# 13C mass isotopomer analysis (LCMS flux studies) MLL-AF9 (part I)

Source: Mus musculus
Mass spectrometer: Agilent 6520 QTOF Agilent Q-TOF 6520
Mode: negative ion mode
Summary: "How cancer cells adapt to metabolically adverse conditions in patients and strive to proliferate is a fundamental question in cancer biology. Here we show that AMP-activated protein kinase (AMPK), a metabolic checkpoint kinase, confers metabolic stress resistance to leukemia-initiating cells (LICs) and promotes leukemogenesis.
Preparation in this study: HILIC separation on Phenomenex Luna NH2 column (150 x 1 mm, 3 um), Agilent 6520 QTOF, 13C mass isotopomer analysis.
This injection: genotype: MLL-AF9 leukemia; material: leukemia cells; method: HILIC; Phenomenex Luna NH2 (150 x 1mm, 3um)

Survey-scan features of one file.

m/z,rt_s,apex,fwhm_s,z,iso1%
542.166,1682,1.9e3,32,-,-
945.512,1682,1.9e3,38,1,78
531.083,1682,1.4e3,17,-,-
463.277,1683,1.7e3,31,-,-
289.062,1684,2.3e3,8,-,-
739.509,1684,1.6e3,18,-,-
741.167,1685,5.3e3,19,1,59
541.161,1685,4.7e3,24,-,-
271.155,1685,3.0e3,104,-,-
525.108,1685,2.4e3,31,-,-
529.076,1685,1.8e3,18,1,45
359.118,1685,1.5e3,21,-,-
463.284,1685,1.5e3,12,-,-
833.119,1686,5.3e3,27,1,76
853.135,1686,1.5e3,42,1,75
273.153,1686,1.5e3,61,-,-
581.107,1687,3.7e3,9,-,-
747.528,1687,3.5e3,36,-,-
249.974,1687,1.7e3,98,-,-
689.491,1687,1.6e3,44,-,-
719.174,1688,5.6e3,37,1,60
543.138,1688,5.1e3,21,-,-
580.121,1688,4.5e3,11,-,-
776.549,1688,3.1e3,78,-,-
545.125,1688,2.6e3,16,-,-
257.924,1688,1.3e3,100,-,-
544.134,1689,2.4e3,19,-,-
801.554,1689,1.8e3,15,-,-
795.176,1689,1.7e3,27,1,44
837.118,1689,1.4e3,21,-,-
594.148,1689,1.3e3,4,-,-
791.176,1690,2.8e3,22,1,62
688.491,1690,2.7e3,55,-,-
844.596,1690,1.8e3,10,-,-
697.333,1690,1.4e3,7,-,-
503.272,1690,1.2e3,29,-,-
764.529,1691,3.4e3,65,-,-
738.507,1691,3.1e3,54,-,-
525.109,1691,2.0e3,10,-,-
824.543,1692,5.9e3,34,1,52
